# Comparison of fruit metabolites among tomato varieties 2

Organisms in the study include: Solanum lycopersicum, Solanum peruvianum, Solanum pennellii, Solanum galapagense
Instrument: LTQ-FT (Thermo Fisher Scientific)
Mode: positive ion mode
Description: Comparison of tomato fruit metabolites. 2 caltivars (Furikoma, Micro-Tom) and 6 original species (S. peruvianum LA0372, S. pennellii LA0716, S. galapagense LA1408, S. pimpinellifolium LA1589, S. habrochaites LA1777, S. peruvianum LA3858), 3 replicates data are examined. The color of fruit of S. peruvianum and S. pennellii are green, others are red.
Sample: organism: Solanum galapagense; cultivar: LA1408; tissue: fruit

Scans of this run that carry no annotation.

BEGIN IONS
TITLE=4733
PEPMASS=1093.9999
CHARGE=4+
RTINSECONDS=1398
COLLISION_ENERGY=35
1029.4758 5
1049.4739 5
1053.5048 9
1055.9355 8
1056.7197 4
1057.7965 14
1060.4774 29
1064.7356 23
1305.0410 5
1338.2445 9
1348.2999 9
1358.9725 7
1364.2479 5
1365.2931 6
1370.4801 5
1375.9833 19
1381.5292 32
1382.2253 12
1386.3583 4
1403.8989 4
1405.0626 5
1408.2924 7
1410.7404 5
1413.6000 18
1414.2528 8
1418.8882 5
1419.5095 100
1420.3110 8
END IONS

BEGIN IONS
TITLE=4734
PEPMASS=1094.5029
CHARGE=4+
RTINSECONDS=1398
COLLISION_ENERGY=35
1032.3755 10
1036.4283 5
1049.5592 9
1051.6017 8
1053.4883 6
1054.1127 5
1056.3589 16
1058.2450 21
1060.2898 5
1060.9082 23
1065.1907 31
1338.5155 7
1359.7241 9
1365.5884 7
1370.3864 12
1372.9762 5
1375.8815 9
1376.5126 20
1381.6311 18
1382.2395 38
1382.9956 6
1386.2247 6
1408.3717 10
1409.9559 5
1413.7632 16
1414.4546 15
1419.7899 100
1420.6853 12
END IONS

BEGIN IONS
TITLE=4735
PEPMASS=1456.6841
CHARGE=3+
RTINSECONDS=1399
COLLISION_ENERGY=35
1229.6404 4
1238.5564 4
1320.8452 6
1322.2767 8
1325.9727 7
1331.8794 5
1337.5504 6
1360.1221 7
1365.8882 8
1369.1730 16
1372.1583 4
1374.1643 10
1375.3191 16
1379.9507 6
1381.0183 25
1389.9265 6
1397.6270 14
1398.5474 5
1400.7122 15
1403.1014 14
1403.8241 15
1406.9132 31
1409.2328 22
1412.7070 80
1413.4631 17
1418.1851 33
1418.7935 100
1425.0493 4
END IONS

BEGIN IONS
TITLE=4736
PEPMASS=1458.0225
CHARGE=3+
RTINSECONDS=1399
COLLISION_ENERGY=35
1277.7128 3
1340.8152 3
1364.6523 4
1366.5876 6
1369.1946 10
1370.3707 4
1371.7722 4
1375.2871 9
1376.1204 6
1381.4406 22
1389.1416 4
1394.3101 3
1398.2800 4
1400.9541 5
1401.6373 11
1403.1542 3
1403.9589 8
1407.3787 21
1408.1371 6
1409.7476 20
1413.2158 37
1413.9673 8
1417.3137 3
1419.1597 100
1433.8931 3
1436.2186 6
1437.1039 4
1926.7704 4
END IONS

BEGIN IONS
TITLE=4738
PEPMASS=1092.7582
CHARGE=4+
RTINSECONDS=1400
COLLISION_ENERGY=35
1027.4797 6
1031.8699 7
1036.0510 7
1042.3632 5
1046.2444 5
1053.2705 19
1055.5540 19
1056.1985 6
1057.3610 20
1059.9453 31
1064.3812 24
1298.7671 8
1332.1826 5
1343.2250 4
1359.3046 6
1364.3921 7
1366.1309 6
1369.8864 6
1375.4368 24
1380.6332 9
1381.3851 34
1385.6466 6
1398.0577 4
1406.7892 4
1407.7621 8
1412.6298 16
1413.2655 27
1418.8899 100
END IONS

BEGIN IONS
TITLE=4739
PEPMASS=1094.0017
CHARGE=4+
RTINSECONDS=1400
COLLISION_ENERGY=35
1036.3975 11
1044.7194 8
1049.0522 12
1053.6141 23
1055.8533 22
1056.5229 12
1057.8848 29
1060.4503 45
1061.1101 15
1064.9288 43
1293.5585 7
1310.1327 8
1358.9103 7
1364.7430 8
1370.4346 16
1375.5248 13
1376.4739 19
1381.5162 71
1382.4454 13
1401.3319 11
1402.4823 8
1404.6290 13
1407.7550 9
1410.1266 11
1413.4431 23
1414.0854 23
1419.3147 100
1419.9601 89
END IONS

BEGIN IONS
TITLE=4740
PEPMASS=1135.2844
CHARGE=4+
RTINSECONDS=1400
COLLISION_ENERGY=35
1065.6777 7
1069.8792 8
1074.1177 13
1078.3579 9
1091.1550 11
1093.2605 7
1094.4021 8
1095.7834 8
1097.9607 20
1099.9703 16
1102.6069 35
1106.9094 29
1380.6150 7
1388.5790 7
1394.5453 7
1399.6962 8
1410.9296 7
1413.1984 8
1419.3990 7
1420.8859 8
1425.4207 7
1431.9435 24
1437.6970 45
1438.3929 8
1469.3080 24
1470.1316 19
1475.0331 17
1475.7615 100
END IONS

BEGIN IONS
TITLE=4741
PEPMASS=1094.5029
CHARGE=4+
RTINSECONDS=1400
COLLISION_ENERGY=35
1028.0835 5
1032.2039 4
1032.9015 4
1045.0912 3
1047.9222 3
1049.3735 6
1051.9976 9
1053.5146 5
1054.1920 6
1056.5613 23
1058.1539 11
1060.7971 23
1065.1400 21
1304.9360 3
1339.0104 5
1359.1230 3
1364.8744 3
1365.6548 4
1370.4159 8
1376.0353 9
1376.8458 10
1382.1039 37
1383.1381 4
1413.9818 17
1414.8280 5
1419.1050 4
1419.9048 100
1421.2286 4
END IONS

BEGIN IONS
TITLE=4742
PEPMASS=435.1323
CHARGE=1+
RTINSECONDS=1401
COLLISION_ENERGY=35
273.1441 100
339.1974 3
399.1303 4
417.1996 10
END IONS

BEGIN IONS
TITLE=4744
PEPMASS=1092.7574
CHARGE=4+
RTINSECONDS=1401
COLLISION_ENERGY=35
1020.4104 5
1023.3796 6
1027.4165 12
1031.8993 5
1035.5454 7
1036.1553 5
1048.8718 9
1055.8322 18
1057.3945 15
1059.9719 35
1064.4457 21
1256.2255 5
1284.8682 5
1332.2490 6
1347.2820 7
1362.3922 6
1364.9391 5
1369.3087 9
1369.9810 5
1375.1365 7
1381.2733 45
1400.8373 5
1407.0052 7
1409.9875 5
1412.6613 9
1413.4449 6
1418.4716 18
1419.0953 100
END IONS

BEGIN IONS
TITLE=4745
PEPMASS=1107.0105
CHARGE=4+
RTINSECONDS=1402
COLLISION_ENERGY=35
1046.3154 6
1058.9922 4
1060.7251 4
1062.9758 10
1067.3683 15
1069.9801 7
1070.5913 9
1071.9739 13
1073.7253 4
1074.4507 26
1078.8411 17
1341.9899 3
1351.2679 4
1356.5251 5
1366.5457 4
1383.5416 5
1388.8832 4
1394.4393 14
1395.2026 4
1400.2318 26
1400.9205 4
1419.8942 7
1421.0562 4
1423.0970 5
1426.2784 5
1432.1754 21
1433.0172 5
1438.1810 100
END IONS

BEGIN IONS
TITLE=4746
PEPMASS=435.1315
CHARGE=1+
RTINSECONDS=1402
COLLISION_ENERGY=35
273.0660 100
417.1620 8
END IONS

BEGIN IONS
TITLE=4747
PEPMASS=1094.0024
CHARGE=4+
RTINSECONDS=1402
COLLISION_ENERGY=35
1027.7571 6
1029.7573 6
1036.0930 7
1036.8247 7
1047.7634 6
1049.3286 13
1053.6277 14
1056.0298 16
1057.7302 11
1060.6472 47
1064.9929 43
1338.1638 8
1343.9711 9
1357.5724 7
1359.0642 8
1364.2306 11
1365.2915 10
1370.2820 13
1376.0770 35
1381.4109 14
1382.0343 46
1404.1683 7
1408.4059 7
1410.2744 7
1413.6526 32
1414.4377 15
1419.4194 100
1420.1215 45
END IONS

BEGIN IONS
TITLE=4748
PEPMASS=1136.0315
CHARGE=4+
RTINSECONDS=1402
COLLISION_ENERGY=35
1067.4083 6
1070.1403 11
1074.0232 9
1074.7421 8
1091.2999 7
1094.0105 6
1095.5637 15
1098.2874 18
1100.0288 20
1102.3563 28
1103.0883 18
1106.9861 33
1381.3993 7
1394.5859 6
1400.1725 9
1419.6418 11
1432.2904 21
1437.4301 13
1438.2461 54
1457.4761 6
1460.1512 9
1461.0123 8
1464.1356 11
1466.4258 7
1469.3170 11
1470.0311 36
1475.0298 16
1475.8408 100
END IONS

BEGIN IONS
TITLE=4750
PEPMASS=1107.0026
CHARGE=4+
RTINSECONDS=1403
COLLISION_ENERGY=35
1036.2965 4
1046.3553 8
1063.1782 7
1065.2828 5
1066.0011 8
1067.5225 14
1069.9443 15
1070.5454 8
1071.8794 13
1074.3918 31
1078.9082 15
1337.6586 4
1357.7147 4
1366.8080 5
1372.0074 4
1381.4923 6
1382.7399 4
1383.7532 9
1388.7913 7
1389.6700 4
1394.5697 24
1400.5179 37
1404.5718 5
1419.7140 9
1426.3647 7
1432.3937 16
1437.4340 6
1438.1847 100
END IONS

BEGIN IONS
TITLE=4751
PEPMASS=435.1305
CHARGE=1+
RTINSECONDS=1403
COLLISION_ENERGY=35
273.0968 100
417.1958 2
END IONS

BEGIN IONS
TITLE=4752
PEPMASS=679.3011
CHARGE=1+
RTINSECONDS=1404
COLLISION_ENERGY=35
315.1754 2
401.2327 4
464.1591 16
490.1927 12
508.0007 9
522.1626 31
603.1840 4
611.2005 5
619.2221 2
629.1367 14
643.0917 6
647.2097 100
661.2042 3
END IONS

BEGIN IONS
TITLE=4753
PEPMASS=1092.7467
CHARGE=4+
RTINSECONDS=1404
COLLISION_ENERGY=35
1031.9252 5
1036.1238 6
1048.8530 8
1053.4550 8
1055.8071 18
1057.7944 9
1059.9072 17
1060.6331 9
1064.6770 39
1321.8417 5
1329.2744 6
1347.1637 5
1358.6594 12
1363.4758 7
1364.3495 8
1369.3719 7
1370.2213 5
1372.0188 9
1374.7854 7
1375.6998 24
1380.6705 12
1381.3628 31
1400.6769 17
1409.4630 6
1412.7916 9
1413.4213 16
1418.8722 100
1419.7240 10
END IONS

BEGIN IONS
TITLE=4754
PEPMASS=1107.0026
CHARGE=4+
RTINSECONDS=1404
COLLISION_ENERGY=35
1041.4712 9
1045.6499 8
1062.4537 23
1067.2217 16
1069.6980 15
1071.2867 10
1073.9634 31
1078.4498 21
1087.3168 8
1239.3486 9
1282.7145 6
1303.5525 8
1305.4995 6
1322.3859 8
1337.4539 6
1345.3706 6
1362.0732 6
1382.8840 7
1388.2438 13
1394.2056 14
1399.8075 73
1419.2579 11
1420.2802 13
1425.6982 8
1431.6849 18
1432.6672 6
1437.3789 100
1438.1006 10
END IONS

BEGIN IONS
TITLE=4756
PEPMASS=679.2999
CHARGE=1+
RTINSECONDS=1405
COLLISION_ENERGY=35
315.1883 2
337.2076 3
401.1370 6
464.2594 16
490.1286 15
508.1402 9
522.1747 30
603.1802 4
611.2357 6
619.3104 2
629.2704 13
643.1717 8
647.1711 100
661.1759 3
END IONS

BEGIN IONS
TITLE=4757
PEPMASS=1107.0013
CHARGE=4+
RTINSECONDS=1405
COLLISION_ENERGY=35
1046.5374 5
1050.5127 6
1063.1656 6
1065.4904 8
1067.5085 11
1069.6091 9
1070.4031 11
1071.4711 10
1073.9844 4
1074.5880 37
1078.7643 27
1325.2570 4
1351.6503 5
1360.8354 5
1375.7814 4
1383.3932 10
1388.6384 5
1389.3763 5
1394.4851 10
1400.3759 35
1416.0428 4
1419.8773 5
1425.9403 4
1426.6161 4
1431.8641 11
1432.5258 18
1438.0577 100
1439.1697 4
END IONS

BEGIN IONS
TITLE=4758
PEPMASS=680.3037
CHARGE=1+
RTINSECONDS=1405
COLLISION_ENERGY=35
402.1486 2
464.3659 5
465.3616 12
490.3204 3
491.2068 10
509.0801 5
522.2347 9
523.1552 22
604.2823 4
612.1995 4
630.1829 12
644.2034 8
648.1503 100
662.2645 3
END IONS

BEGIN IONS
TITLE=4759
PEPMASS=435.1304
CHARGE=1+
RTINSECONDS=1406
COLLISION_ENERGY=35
273.1207 100
END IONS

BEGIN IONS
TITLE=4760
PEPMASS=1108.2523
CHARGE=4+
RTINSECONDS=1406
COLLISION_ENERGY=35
1035.3430 5
1037.6836 8
1042.1458 11
1046.6736 9
1063.5731 6
1066.0931 17
1067.6465 17
1070.2628 19
1072.1194 19
1074.6990 52
1079.1274 45
1340.4943 5
1348.1987 7
1352.1661 5
1362.9102 8
1378.3462 8
1388.9608 15
1394.7655 18
1395.5480 5
1400.7119 56
1419.8660 9
1421.1327 6
1423.0424 5
1423.6573 5
1426.8434 5
1432.6270 20
1438.0902 78
1438.7327 100
END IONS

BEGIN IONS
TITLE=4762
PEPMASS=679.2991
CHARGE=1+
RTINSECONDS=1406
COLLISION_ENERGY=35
401.2749 5
464.1968 16
490.1774 15
507.9796 8
522.2209 32
587.3234 2
603.1518 4
611.3170 6
619.2358 3
629.2291 13
643.1841 8
647.2205 100
661.2805 3
END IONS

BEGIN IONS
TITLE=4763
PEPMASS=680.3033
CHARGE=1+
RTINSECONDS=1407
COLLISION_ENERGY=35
401.1790 2
402.1588 2
464.2443 5
465.2854 10
490.1823 3
491.2254 12
508.9849 6
522.2323 9
523.1514 22
604.3310 5
612.1273 6
620.1810 3
630.3163 12
644.1237 5
648.2067 100
662.1402 3
END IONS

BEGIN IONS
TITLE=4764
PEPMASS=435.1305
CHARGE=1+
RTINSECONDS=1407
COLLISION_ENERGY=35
273.0857 100
END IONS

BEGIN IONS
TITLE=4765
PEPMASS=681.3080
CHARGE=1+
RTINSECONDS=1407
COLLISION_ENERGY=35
402.1613 3
403.2000 2
464.2213 3
465.1979 6
466.2610 11
490.2390 2
491.2485 4
492.2767 9
509.0733 4
510.1232 6
522.1456 4
523.1022 12
524.1385 24
605.3145 5
613.3613 6
621.1677 3
631.2094 15
645.1884 9
647.1909 2
648.5176 15
649.2275 100
663.1985 4
END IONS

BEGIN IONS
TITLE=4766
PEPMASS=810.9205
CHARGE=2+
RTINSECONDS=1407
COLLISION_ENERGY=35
439.1170 2
456.1775 2
666.0280 15
679.8741 36
680.5144 21
722.6407 12
723.4028 2
728.1812 4
736.5570 100
737.3849 10
787.8725 9
788.5458 13
792.7275 3
793.4833 9
801.6409 4
994.3850 5
995.3914 3
1065.4656 8
1066.5159 5
1164.5581 16
1165.5684 10
1166.5540 2
1221.5265 9
1222.5354 4
END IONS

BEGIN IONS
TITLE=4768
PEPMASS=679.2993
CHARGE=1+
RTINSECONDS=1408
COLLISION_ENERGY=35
401.1868 5
464.2733 17
490.1115 14
508.0895 11
522.1800 30
603.2183 4
611.2271 4
619.1152 2
629.1354 11
643.1595 7
647.1873 100
661.2398 4
END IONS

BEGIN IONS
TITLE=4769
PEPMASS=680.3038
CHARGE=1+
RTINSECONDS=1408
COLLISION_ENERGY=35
402.2495 2
464.1377 4
465.3346 11
490.1182 4
491.2484 11
507.9868 2
509.1308 6
522.2658 9
523.1640 22
604.1931 5
612.1426 5
620.2066 2
630.1813 12
644.1819 7
648.1641 100
662.2288 3
END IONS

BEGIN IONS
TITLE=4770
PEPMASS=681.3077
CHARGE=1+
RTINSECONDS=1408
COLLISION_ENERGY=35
403.2191 2
464.2554 3
465.3034 5
466.2993 8
491.3454 5
492.2963 8
509.0910 3
510.1470 4
522.1352 4
523.1364 8
524.2101 20
605.3633 3
613.2173 5
621.2164 2
631.1074 13
645.3157 5
647.1917 3
649.1288 100
663.1613 3
END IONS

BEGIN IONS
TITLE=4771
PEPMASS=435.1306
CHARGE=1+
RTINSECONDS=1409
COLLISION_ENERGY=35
273.1136 100
END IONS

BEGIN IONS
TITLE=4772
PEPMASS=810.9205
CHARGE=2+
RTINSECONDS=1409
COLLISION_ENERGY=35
308.2219 3
538.2787 3
665.9781 11
671.3081 3
680.0479 52
680.9619 5
722.6916 12
723.5149 2
727.7133 6
728.3859 3
736.6114 100
737.4193 7
788.0571 19
788.9446 3
793.1945 7
794.0227 5
994.4507 2
1065.4836 6
1066.4421 4
1164.5077 18
1165.5626 7
1221.5524 7
1222.5576 4
END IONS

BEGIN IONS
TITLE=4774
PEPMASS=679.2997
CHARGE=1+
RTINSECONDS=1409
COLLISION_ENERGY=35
401.1472 3
464.3147 16
490.1696 14
508.0989 9
522.1368 32
603.2064 4
611.2108 6
619.1472 2
629.2321 14
643.0636 7
647.2358 100
661.1664 3
END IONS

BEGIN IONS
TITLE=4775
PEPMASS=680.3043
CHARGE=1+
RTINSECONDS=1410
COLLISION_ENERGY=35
402.2453 2
464.1270 3
465.2088 11
490.1802 3
491.2004 10
508.2458 2
509.1096 6
522.1768 6
523.2545 25
604.4168 3
612.2233 5
630.2904 10
644.2412 8
648.1522 100
662.1205 3
END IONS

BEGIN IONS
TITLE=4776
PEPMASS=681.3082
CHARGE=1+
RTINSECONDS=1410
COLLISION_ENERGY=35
402.3390 2
464.2887 3
465.2851 7
466.2142 11
490.1783 2
491.1186 3
492.2169 8
509.0602 3
510.1296 6
522.0958 4
523.1859 12
524.1797 21
605.2953 5
613.1219 7
621.2112 2
630.5087 2
631.1730 10
645.2043 6
647.2607 2
649.1972 100
663.2137 3
END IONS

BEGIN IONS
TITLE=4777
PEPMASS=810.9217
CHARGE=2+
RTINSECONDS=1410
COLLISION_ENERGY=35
308.1504 4
421.2910 3
538.4482 3
555.1422 3
666.0928 25
666.9777 3
680.0853 97
680.9590 8
722.4422 26
723.3990 6
727.7059 9
736.3134 96
737.0051 100
788.0859 35
788.9587 3
793.0347 12
793.7773 6
801.4330 5
994.4183 5
995.3793 3
1065.4138 13
1066.4052 10
1164.5487 30
1165.5527 21
1166.5707 6
1221.4692 12
1222.5540 6
1358.3690 3
END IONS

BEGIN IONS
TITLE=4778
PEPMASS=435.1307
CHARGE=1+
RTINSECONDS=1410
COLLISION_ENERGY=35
273.0983 100
END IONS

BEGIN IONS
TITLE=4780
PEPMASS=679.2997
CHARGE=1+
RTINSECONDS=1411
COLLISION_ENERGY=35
401.2104 4
464.2439 16
490.1921 14
508.0322 10
522.2294 30
587.1476 2
603.1568 4
611.2068 5
619.3078 3
629.1603 13
643.2330 6
647.1856 100
661.1657 3
END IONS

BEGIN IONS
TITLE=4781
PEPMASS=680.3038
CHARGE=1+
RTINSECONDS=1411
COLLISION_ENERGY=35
402.2494 2
464.2017 4
465.3577 11
490.1569 3
491.2134 11
509.0558 8
522.2195 7
523.1675 26
588.1400 3
604.2556 3
612.1987 4
620.1132 3
630.1758 11
644.1400 6
648.1297 100
662.1287 3
END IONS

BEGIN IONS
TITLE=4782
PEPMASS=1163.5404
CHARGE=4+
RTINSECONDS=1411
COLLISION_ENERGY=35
1070.0710 3
1078.8000 6
1100.0189 3
1102.6548 14
1106.9783 17
1107.8560 3
1126.3823 8
1128.4419 6
1130.8640 6
1135.1753 24
1381.1752 6
1396.4146 5
1400.4048 6
1414.1012 4
1419.2396 7
1426.1141 3
1432.1732 14
1437.1696 6
1437.8739 21
1447.4320 4
1457.3329 3
1469.8217 17
1470.6738 6
1475.4679 32
1476.2579 100
1507.0889 5
1508.0211 9
1513.4039 56
END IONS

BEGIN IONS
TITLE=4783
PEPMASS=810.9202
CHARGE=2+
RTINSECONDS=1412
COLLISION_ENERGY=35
308.1339 3
665.8008 8
666.5344 6
680.0665 46
680.9659 4
722.5265 14
727.6863 7
736.5611 100
737.4422 9
788.0901 16
788.9496 3
793.1600 11
793.9461 4
994.4391 4
1065.4651 8
1066.4865 4
1164.5275 16
1165.5176 9
1221.4700 7
1222.5972 3
END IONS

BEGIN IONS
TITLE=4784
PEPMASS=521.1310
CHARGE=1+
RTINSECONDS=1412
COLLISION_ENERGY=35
153.0953 4
195.1090 3
273.0550 100
297.0694 5
315.1028 10
339.2156 5
381.1066 7
383.1116 2
485.0243 8
503.1424 14
END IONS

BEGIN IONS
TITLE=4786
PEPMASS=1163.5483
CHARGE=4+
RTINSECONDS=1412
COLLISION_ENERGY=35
1074.2837 7
1098.3325 7
1100.0250 7
1102.4998 12
1106.1982 10
1106.9845 21
1128.3474 19
1131.0370 39
1135.1970 33
1376.0853 7
1388.2164 8
1399.9641 7
1413.5302 10
1418.8757 7
1432.0629 9
1437.8186 40
1459.3207 8
1464.1051 17
1469.4595 9
1470.3480 35
1475.5557 82
1476.3676 100
1487.0248 7
1504.1688 6
1507.5641 26
1508.4879 11
1513.3593 98
1514.2140 8
END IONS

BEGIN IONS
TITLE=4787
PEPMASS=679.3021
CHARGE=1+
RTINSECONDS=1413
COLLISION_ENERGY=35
315.1136 2
401.2249 4
464.2253 15
490.2250 12
508.0222 8
522.1292 30
603.2963 5
611.1215 6
619.2079 2
629.1985 13
643.1641 6
647.2054 100
661.2568 2
END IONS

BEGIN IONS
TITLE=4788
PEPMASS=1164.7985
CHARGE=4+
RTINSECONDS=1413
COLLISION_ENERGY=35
1102.8611 8
1107.2711 5
1117.4646 4
1119.6509 5
1124.4431 7
1126.7361 9
1128.5100 11
1129.3665 4
1131.3542 20
1135.7482 37
1381.4811 5
1419.7183 10
1420.3348 5
1426.8540 4
1432.6602 9
1438.4314 29
1457.3965 4
1464.2267 4
1466.9012 4
1470.3204 11
1471.2059 10
1475.9728 32
1476.8325 100
1478.0504 3
1502.5392 3
1508.1709 20
1513.8234 55
1514.5890 14
END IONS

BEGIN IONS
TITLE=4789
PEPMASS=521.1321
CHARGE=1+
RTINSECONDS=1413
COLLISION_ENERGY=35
152.9704 4
195.0819 3
273.1249 100
297.1418 6
315.0491 8
339.1005 4
381.1158 8
383.0819 2
485.0876 7
502.9976 14
END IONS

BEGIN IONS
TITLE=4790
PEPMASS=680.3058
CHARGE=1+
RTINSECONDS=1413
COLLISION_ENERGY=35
401.2256 3
402.2222 3
464.1924 4
465.2086 11
490.2585 2
491.2621 13
508.0142 2
509.0250 6
522.1490 7
523.1014 25
604.1494 5
612.2249 7
620.2470 3
630.2776 11
644.1412 8
648.1570 100
662.1166 3
END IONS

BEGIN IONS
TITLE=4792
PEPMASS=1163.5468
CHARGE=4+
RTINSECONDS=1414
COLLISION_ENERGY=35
1074.4219 6
1093.6742 5
1095.7119 14
1102.6010 22
1107.4319 13
1120.2758 6
1123.9753 8
1126.2803 7
1128.1844 14
1130.7931 31
1135.2262 39
1135.9039 8
1375.5280 5
1400.3248 7
1413.6095 10
1419.3312 17
1431.9489 10
1437.5375 26
1455.2040 5
1457.2751 5
1463.8131 14
1469.9235 16
1470.6678 11
1475.6598 75
1476.4379 86
1479.6212 8
1507.7445 13
1513.3474 100
END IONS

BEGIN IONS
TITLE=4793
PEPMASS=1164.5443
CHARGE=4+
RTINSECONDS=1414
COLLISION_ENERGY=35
1074.6132 5
1103.2037 6
1107.2362 6
1107.9136 5
1122.3788 6
1124.0018 9
1126.9677 14
1128.3768 12
1131.3772 21
1135.4606 24
1136.2212 6
1418.9364 5
1419.6600 6
1432.4750 8
1438.1367 29
1457.4871 12
1458.7709 5
1464.4213 9
1470.0472 14
1470.8458 7
1475.9814 76
1476.8375 100
1498.6541 5
1502.1248 4
1507.7611 10
1508.4476 7
1513.4406 32
1514.3112 28
END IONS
